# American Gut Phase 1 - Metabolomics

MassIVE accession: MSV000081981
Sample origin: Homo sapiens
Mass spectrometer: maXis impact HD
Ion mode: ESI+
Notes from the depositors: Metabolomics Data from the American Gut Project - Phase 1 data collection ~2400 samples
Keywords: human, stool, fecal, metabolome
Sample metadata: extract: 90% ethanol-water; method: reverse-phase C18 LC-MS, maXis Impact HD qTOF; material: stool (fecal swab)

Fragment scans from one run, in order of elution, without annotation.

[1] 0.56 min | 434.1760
113.112 = 0.216
127.085 = 0.836
159.059 = 0.235
169.096 = 1.000
201.066 = 0.298
216.022 = 0.175
235.052 = 0.175
240.172 = 0.283
252.085 = 0.183
257.196 = 0.429
289.175 = 0.410
323.162 = 0.175
326.217 = 0.194
347.156 = 0.272
374.166 = 0.179
392.179 = 0.593
416.172 = 0.287
417.156 = 0.220

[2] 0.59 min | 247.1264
84.042 = 0.276
84.957 = 0.089
85.050 = 0.076
115.055 = 0.068
118.084 = 0.375
119.089 = 0.063
130.048 = 0.283
132.070 = 0.126
141.066 = 0.076
158.044 = 0.081
184.093 = 0.220
185.941 = 0.066
191.045 = 0.079
198.086 = 0.076
219.040 = 0.081
230.101 = 0.236
231.100 = 0.073
247.124 = 1.000

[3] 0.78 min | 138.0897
95.069 = 0.101
116.961 = 0.142
126.042 = 0.117
126.971 = 0.117
128.943 = 0.054
138.089 = 1.000

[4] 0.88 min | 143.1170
84.076 = 0.051
84.960 = 0.073
86.091 = 0.084
97.968 = 0.160
106.061 = 0.073
112.877 = 0.062
113.051 = 0.106
113.950 = 0.070
115.965 = 0.111
117.953 = 0.098
118.963 = 0.081
124.075 = 0.057
125.096 = 0.070
131.975 = 0.062
133.032 = 1.000
140.975 = 0.054
141.165 = 0.062
143.121 = 0.127

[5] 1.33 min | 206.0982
115.052 = 0.051
118.063 = 0.107
125.978 = 0.033
128.930 = 0.035
130.065 = 0.039
132.080 = 0.113
132.105 = 0.033
142.065 = 0.053
143.071 = 0.078
144.078 = 0.109
146.059 = 0.387
147.059 = 0.034
153.960 = 0.034
159.091 = 0.047
165.131 = 0.046
187.088 = 0.054
188.069 = 1.000
189.070 = 0.109

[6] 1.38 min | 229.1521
86.095 = 0.153
116.067 = 0.111
142.085 = 0.085
158.983 = 0.066
170.972 = 0.087
173.181 = 0.045
182.091 = 0.069
193.124 = 0.069
207.922 = 0.058
229.151 = 1.000

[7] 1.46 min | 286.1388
81.066 = 0.035
85.039 = 0.043
113.031 = 0.083
113.107 = 0.064
141.101 = 0.288
142.109 = 0.051
143.120 = 0.032
169.094 = 0.133
176.909 = 0.034
178.121 = 0.033
200.803 = 0.042
210.983 = 0.033
211.108 = 1.000
212.111 = 0.118
268.133 = 0.038
281.921 = 0.037
284.160 = 0.031
286.140 = 0.357

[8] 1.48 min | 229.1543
86.094 = 0.236
116.071 = 1.000
117.074 = 0.061
118.082 = 0.078
129.095 = 0.037
159.031 = 0.076
164.970 = 0.056
165.052 = 0.054
179.061 = 0.061
181.947 = 0.048
182.093 = 0.059
183.131 = 0.059
186.960 = 0.135
202.072 = 0.089
213.156 = 0.052
219.880 = 0.052
227.075 = 0.059
229.155 = 0.590

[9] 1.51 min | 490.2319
113.999 = 0.070
132.079 = 0.088
146.058 = 0.144
147.066 = 0.206
188.069 = 0.682
205.097 = 1.000
206.100 = 0.265
206.937 = 0.086
207.229 = 0.070
289.138 = 0.080
313.680 = 0.104
316.113 = 0.072
422.964 = 0.104
428.146 = 0.088
435.374 = 0.104
452.518 = 0.112
471.092 = 0.096
487.688 = 0.083

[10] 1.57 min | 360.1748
112.006 = 0.107
114.069 = 0.107
132.064 = 1.000
133.068 = 0.087
143.079 = 0.121
160.908 = 0.117
189.085 = 0.094
205.089 = 0.114
217.115 = 0.094
229.112 = 0.107
234.861 = 0.081
235.060 = 0.084
238.871 = 0.087
274.945 = 0.074
295.124 = 0.081
341.090 = 0.084
343.161 = 0.084
356.040 = 0.094

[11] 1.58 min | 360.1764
86.057 = 0.069
122.061 = 0.078
132.064 = 1.000
133.062 = 0.071
140.959 = 0.088
155.129 = 0.086
159.102 = 0.071
161.990 = 0.066
183.099 = 0.093
189.091 = 0.098
201.119 = 0.150
202.124 = 0.123
207.076 = 0.069
229.117 = 0.184
265.882 = 0.093
275.105 = 0.120
311.161 = 0.091
317.094 = 0.110

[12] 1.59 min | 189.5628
98.955 = 0.073
115.055 = 0.065
118.065 = 0.245
119.067 = 0.094
129.059 = 0.073
142.063 = 0.271
143.069 = 0.248
143.118 = 0.086
144.079 = 0.311
145.082 = 0.099
146.061 = 1.000
147.063 = 0.347
155.101 = 0.055
161.075 = 0.070
166.976 = 0.084
170.059 = 0.128
171.061 = 0.285
188.016 = 0.063

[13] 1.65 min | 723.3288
144.079 = 0.070
172.076 = 0.072
286.139 = 0.137
381.180 = 0.124
387.133 = 0.088
438.192 = 0.106
444.356 = 0.075
456.220 = 0.204
485.279 = 0.077
553.259 = 0.291
554.280 = 0.157
591.058 = 0.103
610.314 = 0.080
611.274 = 0.077
644.019 = 0.072
652.416 = 0.077
663.003 = 0.090
723.336 = 1.000

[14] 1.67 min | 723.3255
120.042 = 0.069
189.091 = 0.104
268.130 = 0.200
286.139 = 0.216
325.141 = 0.063
379.053 = 0.065
415.889 = 0.088
471.828 = 0.067
536.263 = 0.073
553.275 = 0.241
554.265 = 0.104
569.515 = 0.071
570.624 = 0.063
591.066 = 0.071
607.529 = 0.063
626.863 = 0.065
703.663 = 0.069
723.328 = 1.000

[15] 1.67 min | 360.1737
86.058 = 0.059
86.100 = 0.089
117.070 = 0.060
132.062 = 1.000
133.063 = 0.059
155.082 = 0.066
189.082 = 0.091
201.123 = 0.125
202.124 = 0.100
203.085 = 0.057
229.121 = 0.070
233.081 = 0.081
268.130 = 0.126
272.090 = 0.066
282.075 = 0.057
283.024 = 0.060
308.029 = 0.053
345.047 = 0.053

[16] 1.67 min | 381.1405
138.056 = 0.086
154.082 = 0.074
171.078 = 0.110
233.069 = 0.095
273.117 = 0.086
275.066 = 0.083
293.828 = 0.086
296.148 = 0.095
319.912 = 0.095
326.987 = 0.104
334.838 = 0.083
335.124 = 0.086
344.122 = 0.101
361.122 = 0.083
374.178 = 0.098
376.949 = 0.107
379.117 = 0.077
381.142 = 1.000

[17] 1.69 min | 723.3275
171.075 = 0.126
189.083 = 0.273
240.127 = 0.085
250.115 = 0.099
286.140 = 0.283
337.184 = 0.099
381.173 = 0.102
438.195 = 0.126
456.204 = 0.167
473.739 = 0.106
487.066 = 0.116
489.669 = 0.113
553.251 = 0.188
554.262 = 0.147
603.979 = 0.089
644.025 = 0.150
721.367 = 0.123
723.338 = 1.000

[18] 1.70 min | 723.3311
155.076 = 0.090
189.089 = 0.158
268.129 = 0.180
286.137 = 0.248
287.143 = 0.170
381.181 = 0.095
420.182 = 0.105
424.167 = 0.083
468.179 = 0.073
535.254 = 0.083
553.080 = 0.078
553.249 = 0.195
554.287 = 0.085
555.268 = 0.100
613.144 = 0.083
674.073 = 0.083
678.469 = 0.075
723.326 = 1.000

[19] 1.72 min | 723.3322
86.067 = 0.109
127.086 = 0.089
171.074 = 0.287
268.125 = 0.114
286.142 = 0.114
440.447 = 0.080
456.204 = 0.180
463.910 = 0.080
484.256 = 0.098
485.930 = 0.091
533.883 = 0.080
553.260 = 0.276
554.271 = 0.229
610.294 = 0.080
612.311 = 0.080
624.345 = 0.096
644.006 = 0.089
723.325 = 1.000

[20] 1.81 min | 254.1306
87.042 = 0.025
89.058 = 0.438
103.036 = 0.309
103.075 = 0.029
121.083 = 0.105
131.066 = 0.089
133.085 = 0.407
147.063 = 0.060
151.094 = 0.077
166.082 = 0.041
177.111 = 0.099
195.130 = 0.040
207.119 = 0.151
221.138 = 0.033
230.071 = 0.029
235.112 = 0.078
239.097 = 0.033
239.147 = 1.000

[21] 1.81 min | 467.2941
116.069 = 0.109
117.071 = 0.054
229.152 = 1.000
230.005 = 0.042
230.160 = 0.102
231.160 = 0.046
246.930 = 0.052
276.905 = 0.042
277.042 = 0.046
309.889 = 0.054
351.136 = 0.043
357.089 = 0.040
362.067 = 0.056
362.403 = 0.066
386.695 = 0.039
403.435 = 0.044
408.117 = 0.050
420.027 = 0.037

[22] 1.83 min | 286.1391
113.104 = 0.121
127.087 = 0.089
134.083 = 0.061
141.101 = 0.244
143.102 = 0.082
145.017 = 0.059
155.079 = 0.087
169.095 = 0.270
177.161 = 0.063
211.106 = 1.000
212.106 = 0.255
229.155 = 0.106
239.147 = 0.199
247.077 = 0.067
251.025 = 0.076
251.096 = 0.061
259.022 = 0.061
286.136 = 0.227

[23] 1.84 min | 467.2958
86.095 = 0.046
116.070 = 0.299
136.007 = 0.033
179.066 = 0.033
192.015 = 0.028
210.107 = 0.033
212.109 = 0.031
229.088 = 0.046
229.153 = 1.000
230.158 = 0.222
231.176 = 0.043
327.996 = 0.031
335.798 = 0.026
340.409 = 0.042
349.085 = 0.026
377.998 = 0.033
423.230 = 0.028
465.196 = 0.034

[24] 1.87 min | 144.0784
82.016 = 0.066
84.079 = 0.062
100.990 = 0.049
104.007 = 0.103
115.052 = 0.124
122.016 = 0.111
125.058 = 0.049
128.062 = 0.069
129.056 = 0.051
142.042 = 0.073
144.080 = 1.000

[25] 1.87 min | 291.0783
85.963 = 0.072
86.094 = 0.134
130.088 = 0.093
131.083 = 0.115
160.121 = 0.110
168.066 = 0.086
195.055 = 0.072
200.023 = 0.067
203.057 = 0.067
221.072 = 0.084
232.086 = 0.074
252.081 = 0.067
265.107 = 0.072
273.081 = 0.105
279.140 = 0.067
289.051 = 0.069
289.089 = 1.000
291.080 = 0.766

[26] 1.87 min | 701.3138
134.090 = 0.111
189.083 = 0.138
228.098 = 0.161
229.107 = 0.135
246.106 = 0.138
247.117 = 0.140
336.038 = 0.114
347.146 = 0.095
391.381 = 0.101
414.830 = 0.111
416.178 = 0.442
417.179 = 0.143
462.994 = 0.103
513.236 = 0.153
623.082 = 0.106
644.013 = 0.127
698.313 = 0.140
701.315 = 1.000

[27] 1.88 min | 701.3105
142.829 = 0.116
143.079 = 0.123
189.076 = 0.102
189.092 = 0.126
246.110 = 0.109
261.136 = 0.113
287.148 = 0.109
295.149 = 0.119
345.135 = 0.106
389.120 = 0.136
416.185 = 0.491
417.187 = 0.225
438.108 = 0.106
479.057 = 0.113
513.221 = 0.116
682.117 = 0.109
698.320 = 0.126
701.311 = 1.000

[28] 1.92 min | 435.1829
98.034 = 0.110
114.075 = 0.113
116.070 = 0.113
122.916 = 0.094
126.057 = 0.119
159.039 = 0.091
191.072 = 0.116
227.102 = 0.094
273.011 = 0.107
286.139 = 0.132
301.114 = 0.094
323.098 = 0.132
343.960 = 0.094
352.144 = 0.100
361.138 = 0.110
363.076 = 0.094
433.121 = 0.154
435.180 = 1.000

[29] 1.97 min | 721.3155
226.071 = 0.084
286.136 = 0.577
287.138 = 0.192
362.448 = 0.124
366.917 = 0.091
379.154 = 0.157
408.189 = 0.084
436.182 = 0.210
456.206 = 0.119
528.325 = 0.129
550.064 = 0.094
553.194 = 0.086
553.260 = 0.172
573.867 = 0.084
643.713 = 0.084
665.075 = 0.089
688.326 = 0.091
721.317 = 1.000

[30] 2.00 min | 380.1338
86.060 = 0.097
167.176 = 0.097
210.952 = 0.082
218.061 = 0.092
226.169 = 0.082
229.116 = 0.105
231.118 = 0.090
260.096 = 0.115
266.112 = 0.113
270.076 = 0.100
283.122 = 0.082
293.025 = 0.079
301.116 = 0.097
331.207 = 0.090
343.118 = 0.097
360.127 = 0.126
377.193 = 0.103
380.134 = 1.000

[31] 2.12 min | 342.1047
86.094 = 0.156
143.043 = 0.102
155.077 = 0.108
162.016 = 0.105
168.060 = 0.093
172.016 = 0.108
175.027 = 0.099
185.089 = 0.117
189.044 = 0.096
201.130 = 0.099
210.093 = 0.117
210.161 = 0.105
229.156 = 0.222
231.029 = 0.105
280.979 = 0.093
322.073 = 0.117
325.186 = 0.108
342.103 = 1.000

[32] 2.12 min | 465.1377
128.072 = 0.069
131.165 = 0.071
145.094 = 0.142
163.105 = 0.101
192.032 = 0.069
220.029 = 0.076
233.068 = 0.069
281.086 = 0.087
283.172 = 0.115
337.105 = 0.073
343.665 = 0.085
344.652 = 0.071
358.105 = 0.076
412.986 = 0.078
419.195 = 0.089
429.195 = 0.094
462.203 = 0.069
465.140 = 1.000

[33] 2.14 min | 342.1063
79.918 = 0.102
133.088 = 0.093
136.073 = 0.107
138.057 = 0.107
181.026 = 0.104
184.016 = 0.134
185.088 = 0.093
213.081 = 0.128
221.158 = 0.176
229.151 = 0.224
238.063 = 0.107
249.075 = 0.102
257.955 = 0.134
283.176 = 0.113
323.916 = 0.099
338.105 = 0.152
339.038 = 0.146
342.107 = 1.000

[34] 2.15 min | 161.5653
100.030 = 0.061
100.989 = 0.100
104.028 = 0.046
112.016 = 0.057
113.034 = 0.057
113.126 = 0.071
115.015 = 0.046
117.039 = 0.055
119.003 = 0.100
122.037 = 0.056
125.035 = 0.040
126.046 = 0.168
135.046 = 0.107
139.051 = 1.000
145.016 = 0.183
148.055 = 0.406
149.018 = 0.042
152.061 = 0.047

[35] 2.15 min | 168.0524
82.015 = 0.054
84.957 = 0.120
94.069 = 0.046
98.094 = 0.051
116.960 = 0.080
117.040 = 0.083
125.986 = 0.113
126.063 = 0.056
126.163 = 0.070
133.053 = 0.085
135.043 = 0.150
145.051 = 0.046
146.044 = 0.086
147.035 = 0.051
148.041 = 0.078
162.003 = 0.054
163.024 = 0.054
168.053 = 1.000

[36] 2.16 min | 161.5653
100.988 = 0.132
113.031 = 0.068
116.926 = 0.045
117.040 = 0.080
122.041 = 0.052
126.043 = 0.704
133.017 = 0.048
133.051 = 0.052
135.048 = 0.175
139.051 = 1.000
140.059 = 0.046
145.016 = 0.114
148.056 = 0.624

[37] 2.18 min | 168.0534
84.958 = 0.028
102.967 = 0.009
112.024 = 0.009
115.005 = 0.012
126.042 = 0.062
133.034 = 0.024
135.046 = 0.018
139.027 = 0.012
139.051 = 0.105
139.076 = 0.011
146.035 = 0.016
147.036 = 0.013
148.057 = 0.037
152.032 = 0.009
153.050 = 0.011
155.044 = 0.020
162.002 = 0.015
168.053 = 1.000

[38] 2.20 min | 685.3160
155.083 = 0.134
171.075 = 0.180
172.080 = 0.118
173.091 = 0.472
226.095 = 0.111
230.113 = 0.190
231.057 = 0.138
233.012 = 0.134
273.993 = 0.108
297.154 = 0.111
335.109 = 0.105
394.167 = 0.111
400.184 = 0.721
416.493 = 0.105
511.093 = 0.118
513.253 = 0.171
566.761 = 0.118
685.315 = 1.000

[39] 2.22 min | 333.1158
106.034 = 0.064
131.992 = 0.048
139.085 = 0.043
145.100 = 0.047
149.026 = 0.047
173.017 = 0.045
181.082 = 0.047
215.136 = 0.043
217.072 = 0.065
221.070 = 0.051
244.119 = 0.043
272.168 = 0.043
275.112 = 0.236
283.123 = 0.047
303.122 = 0.062
317.167 = 0.051
322.178 = 0.047
333.116 = 1.000

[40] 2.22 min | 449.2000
110.071 = 0.109
120.079 = 0.209
167.066 = 0.103
167.113 = 0.106
172.980 = 0.132
177.114 = 0.132
197.061 = 0.132
203.099 = 0.113
286.941 = 0.154
300.151 = 0.183
327.132 = 0.190
350.123 = 0.113
388.098 = 0.103
398.997 = 0.132
406.166 = 0.212
437.164 = 0.109
447.227 = 0.116
449.198 = 1.000

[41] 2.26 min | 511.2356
145.092 = 0.049
162.009 = 0.045
183.157 = 0.047
238.039 = 0.085
263.050 = 0.053
286.134 = 0.053
327.143 = 0.049
338.101 = 0.051
345.043 = 0.093
349.182 = 0.125
350.192 = 0.085
363.052 = 0.097
379.752 = 0.055
410.989 = 0.051
468.101 = 0.095
509.168 = 0.477
509.251 = 0.065
511.236 = 1.000

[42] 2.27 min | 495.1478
142.057 = 0.048
158.121 = 0.044
159.116 = 0.056
225.119 = 0.053
229.114 = 0.047
236.952 = 0.062
275.110 = 0.046
283.116 = 0.046
313.091 = 0.044
325.147 = 0.078
337.102 = 0.066
365.156 = 0.044
375.193 = 0.059
391.719 = 0.043
419.497 = 0.059
431.836 = 0.044
493.226 = 0.102
495.147 = 1.000

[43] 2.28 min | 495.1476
95.046 = 0.018
127.083 = 0.018
156.075 = 0.027
171.032 = 0.017
206.091 = 0.018
217.098 = 0.025
252.137 = 0.018
287.142 = 0.030
313.160 = 0.025
368.077 = 0.024
375.203 = 0.099
416.289 = 0.037
450.043 = 0.020
462.050 = 0.022
476.217 = 0.018
493.154 = 0.018
493.227 = 0.105
495.147 = 1.000

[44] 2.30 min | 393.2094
89.105 = 0.335
110.072 = 0.103
150.060 = 0.106
180.067 = 0.083
199.163 = 0.083
207.070 = 0.106
236.044 = 0.100
265.087 = 0.092
265.250 = 0.086
285.912 = 0.140
327.092 = 0.178
329.086 = 0.158
335.109 = 0.083
342.018 = 0.106
371.169 = 0.083
373.660 = 0.092
375.720 = 0.083
393.210 = 1.000

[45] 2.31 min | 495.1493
181.021 = 0.049
183.079 = 0.166
184.063 = 0.064
193.054 = 0.048
195.078 = 0.046
299.208 = 0.056
337.104 = 0.068
361.667 = 0.054
375.117 = 0.056
375.195 = 0.135
379.120 = 0.081
393.844 = 0.054
433.830 = 0.054
447.054 = 0.059
459.946 = 0.048
492.131 = 0.070
493.231 = 0.111
495.146 = 1.000

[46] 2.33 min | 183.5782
113.033 = 0.034
126.042 = 0.185
135.048 = 0.078
139.050 = 0.172
145.015 = 0.150
148.055 = 0.313
161.063 = 1.000
162.068 = 0.035
163.026 = 0.360
163.061 = 0.037
181.038 = 0.114
182.044 = 0.055

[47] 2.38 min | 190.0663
118.999 = 0.029
121.067 = 0.030
122.021 = 0.026
126.041 = 0.113
133.015 = 0.028
133.030 = 0.022
139.051 = 0.069
145.011 = 0.040
146.040 = 0.040
148.057 = 0.053
152.055 = 0.029
159.029 = 0.025
161.063 = 0.280
162.067 = 0.025
167.976 = 0.031
168.053 = 0.095
177.089 = 0.027
190.067 = 1.000

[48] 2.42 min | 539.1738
130.107 = 0.017
189.092 = 0.021
212.124 = 0.017
241.146 = 0.020
348.086 = 0.020
370.172 = 0.017
375.197 = 0.019
377.139 = 0.029
408.139 = 0.029
419.225 = 0.106
420.236 = 0.018
440.127 = 0.019
498.500 = 0.019
523.237 = 0.024
528.699 = 0.022
537.165 = 0.020
537.204 = 0.027
539.177 = 1.000

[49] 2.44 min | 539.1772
229.162 = 0.033
270.073 = 0.028
283.113 = 0.035
315.111 = 0.026
375.198 = 0.037
377.147 = 0.041
390.319 = 0.029
398.776 = 0.027
400.088 = 0.027
419.221 = 0.117
420.241 = 0.027
420.258 = 0.037
437.229 = 0.062
438.256 = 0.029
536.263 = 0.027
537.230 = 0.032
537.264 = 0.029
539.175 = 1.000

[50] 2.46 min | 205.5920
126.041 = 0.067
139.051 = 0.178
145.016 = 0.167
148.055 = 0.113
161.064 = 0.671
163.027 = 0.329
174.073 = 0.046
181.039 = 0.102
183.077 = 1.000
184.078 = 0.039
189.045 = 0.070

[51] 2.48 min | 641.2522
89.058 = 0.129
133.084 = 0.211
156.010 = 0.099
177.111 = 0.113
221.138 = 0.021
271.030 = 0.130
371.227 = 1.000
372.230 = 0.171
373.229 = 0.028

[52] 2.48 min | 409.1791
207.052 = 0.054
251.079 = 0.031
349.183 = 0.127
350.189 = 0.021
407.187 = 1.000
409.181 = 0.863

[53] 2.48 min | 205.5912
100.987 = 0.037
126.042 = 0.086
139.049 = 0.180
145.018 = 0.082
148.054 = 0.090
161.063 = 0.675
163.027 = 0.271
181.036 = 0.080
183.077 = 1.000
184.077 = 0.038
189.044 = 0.236

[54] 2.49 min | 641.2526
89.058 = 0.145
133.085 = 0.188
134.088 = 0.022
156.010 = 0.072
177.111 = 0.084
221.137 = 0.025
271.030 = 0.105
272.034 = 0.020
327.204 = 0.021
371.227 = 1.000
372.231 = 0.145
373.237 = 0.035

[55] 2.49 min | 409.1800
349.183 = 0.102
350.185 = 0.022
407.188 = 1.000
409.185 = 0.184

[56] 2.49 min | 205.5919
98.973 = 0.037
126.041 = 0.157
139.050 = 0.233
145.018 = 0.120
148.055 = 0.095
161.064 = 0.676
163.028 = 0.199
174.072 = 0.052
181.040 = 0.146
183.076 = 1.000
189.040 = 0.077

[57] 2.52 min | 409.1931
349.182 = 0.124
407.188 = 1.000
409.189 = 0.072

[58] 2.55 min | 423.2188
145.017 = 0.030
155.055 = 0.029
182.074 = 0.029
211.137 = 0.083
227.103 = 0.032
241.045 = 0.043
253.112 = 0.035
263.075 = 0.030
263.140 = 0.029
302.121 = 0.032
315.892 = 0.031
326.195 = 0.042
346.041 = 0.032
363.165 = 0.114
380.993 = 0.037
405.697 = 0.031
421.166 = 0.473
423.218 = 1.000

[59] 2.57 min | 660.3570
116.069 = 0.080
161.093 = 0.102
171.074 = 0.099
202.082 = 0.069
228.097 = 0.176
256.130 = 0.083
315.132 = 0.079
333.137 = 0.087
359.201 = 0.070
410.200 = 0.110
414.202 = 0.128
428.214 = 0.141
429.228 = 0.124
509.266 = 0.073
527.284 = 0.242
545.293 = 0.508
546.300 = 0.181
660.360 = 1.000

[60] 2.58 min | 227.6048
89.059 = 0.041
126.042 = 0.054
139.049 = 0.102
145.015 = 0.160
148.054 = 0.038
161.063 = 0.487
163.026 = 0.228
174.070 = 0.036
181.038 = 0.093
183.078 = 0.457
189.042 = 0.162
196.083 = 0.039
205.038 = 0.036
205.089 = 1.000
206.093 = 0.058
207.053 = 0.495
207.089 = 0.036
225.060 = 0.052

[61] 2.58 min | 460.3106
89.058 = 0.157
133.082 = 0.134
136.075 = 0.095
147.022 = 0.045
166.084 = 0.035
167.046 = 0.035
175.053 = 0.056
177.112 = 0.143
193.063 = 0.047
195.063 = 0.036
293.109 = 0.076
294.112 = 0.042
415.253 = 0.519
416.257 = 0.052
417.257 = 0.033
439.211 = 0.135
458.186 = 0.039
460.310 = 1.000

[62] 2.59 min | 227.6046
100.989 = 0.050
126.040 = 0.040
139.050 = 0.123
145.016 = 0.228
148.057 = 0.099
161.064 = 0.460
163.026 = 0.231
181.038 = 0.161
183.077 = 0.460
189.042 = 0.222
196.080 = 0.057
205.090 = 1.000
206.096 = 0.041
207.053 = 0.300
208.052 = 0.049
225.056 = 0.054

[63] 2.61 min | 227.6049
117.037 = 0.044
126.041 = 0.063
139.050 = 0.117
145.016 = 0.140
161.064 = 0.339
163.027 = 0.239
174.072 = 0.034
181.037 = 0.091
183.077 = 0.495
189.043 = 0.205
196.085 = 0.051
205.091 = 1.000
206.092 = 0.047
207.053 = 0.450
225.067 = 0.073

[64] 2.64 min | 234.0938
117.141 = 0.051
133.029 = 0.050
139.047 = 0.076
146.046 = 0.123
148.059 = 0.046
151.020 = 0.050
155.022 = 0.071
160.045 = 0.081
161.065 = 0.144
168.054 = 0.089
183.076 = 0.188
189.042 = 0.056
204.071 = 0.083
205.092 = 0.166
207.053 = 0.106
212.081 = 0.073
225.085 = 0.046
234.093 = 1.000

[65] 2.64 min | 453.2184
393.209 = 0.104
394.211 = 0.023
451.215 = 1.000
453.214 = 0.094

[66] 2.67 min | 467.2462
119.077 = 0.030
179.050 = 0.025
221.092 = 0.038
223.150 = 0.029
239.089 = 0.031
246.273 = 0.027
247.131 = 0.030
283.991 = 0.026
331.022 = 0.029
347.087 = 0.027
349.178 = 0.035
354.021 = 0.029
358.822 = 0.028
373.226 = 0.036
407.188 = 0.106
465.192 = 0.594
465.265 = 0.031
467.248 = 1.000

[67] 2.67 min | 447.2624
85.025 = 0.059
89.055 = 0.058
103.037 = 0.411
133.083 = 0.210
147.071 = 0.097
171.112 = 0.077
175.093 = 0.066
176.101 = 0.063
177.108 = 0.089
221.140 = 0.091
224.054 = 0.059
286.997 = 0.058
317.106 = 0.059
393.199 = 0.077
429.123 = 0.070
429.233 = 1.000
430.233 = 0.201
447.261 = 0.247

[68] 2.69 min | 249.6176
89.057 = 0.053
139.050 = 0.092
145.016 = 0.256
148.054 = 0.065
161.063 = 0.305
163.027 = 0.170
174.071 = 0.095
181.038 = 0.112
183.076 = 0.202
189.041 = 0.142
196.085 = 0.155
205.090 = 0.379
207.053 = 0.502
208.055 = 0.051
225.060 = 0.062
227.103 = 1.000
228.106 = 0.062
233.069 = 0.270

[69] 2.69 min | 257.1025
89.058 = 0.068
116.962 = 0.074
138.030 = 0.087
139.030 = 0.087
147.036 = 0.490
148.036 = 0.097
160.042 = 0.284
178.998 = 0.101
182.058 = 0.314
204.074 = 0.155
205.018 = 0.164
219.030 = 0.049
223.022 = 0.124
231.030 = 0.107
235.088 = 0.121
245.069 = 0.052
249.037 = 0.234
257.103 = 1.000

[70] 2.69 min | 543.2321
145.016 = 0.029
163.027 = 0.026
189.042 = 0.049
207.053 = 0.083
233.069 = 0.092
251.079 = 0.123
277.094 = 0.096
321.124 = 0.027
365.151 = 0.035
453.202 = 0.073
497.227 = 1.000
498.230 = 0.210
499.235 = 0.045
541.281 = 0.023

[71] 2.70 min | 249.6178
126.043 = 0.082
139.049 = 0.093
145.014 = 0.155
161.063 = 0.341
163.026 = 0.173
174.069 = 0.075
181.036 = 0.087
183.076 = 0.309
189.042 = 0.281
196.083 = 0.067
205.091 = 0.465
207.053 = 0.483
208.057 = 0.063
218.095 = 0.063
225.065 = 0.077
227.103 = 1.000
233.068 = 0.272

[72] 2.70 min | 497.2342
86.093 = 0.008
135.151 = 0.005
152.066 = 0.005
182.088 = 0.006
233.070 = 0.014
249.111 = 0.008
249.132 = 0.006
251.076 = 0.009
262.162 = 0.008
270.104 = 0.005
365.150 = 0.007
390.993 = 0.006
437.234 = 0.030
439.249 = 0.005
493.956 = 0.008
494.533 = 0.006
495.242 = 0.245
497.236 = 1.000

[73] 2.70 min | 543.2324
145.017 = 0.022
189.044 = 0.051
207.053 = 0.084
233.069 = 0.101
251.079 = 0.091
277.092 = 0.117
278.095 = 0.024
303.113 = 0.042
321.119 = 0.036
347.136 = 0.023
365.151 = 0.045
409.177 = 0.031
453.200 = 0.073
497.228 = 1.000
498.231 = 0.182
499.235 = 0.045
543.234 = 0.053

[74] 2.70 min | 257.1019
89.058 = 0.098
116.962 = 0.106
138.032 = 0.371
147.037 = 0.625
148.037 = 0.127
160.043 = 0.278
161.040 = 0.149
178.999 = 0.247
182.059 = 0.390
204.074 = 0.426
205.015 = 0.596
206.021 = 0.112
211.114 = 0.086
222.015 = 0.149
223.024 = 0.094
231.032 = 0.147
249.043 = 0.269
257.102 = 1.000
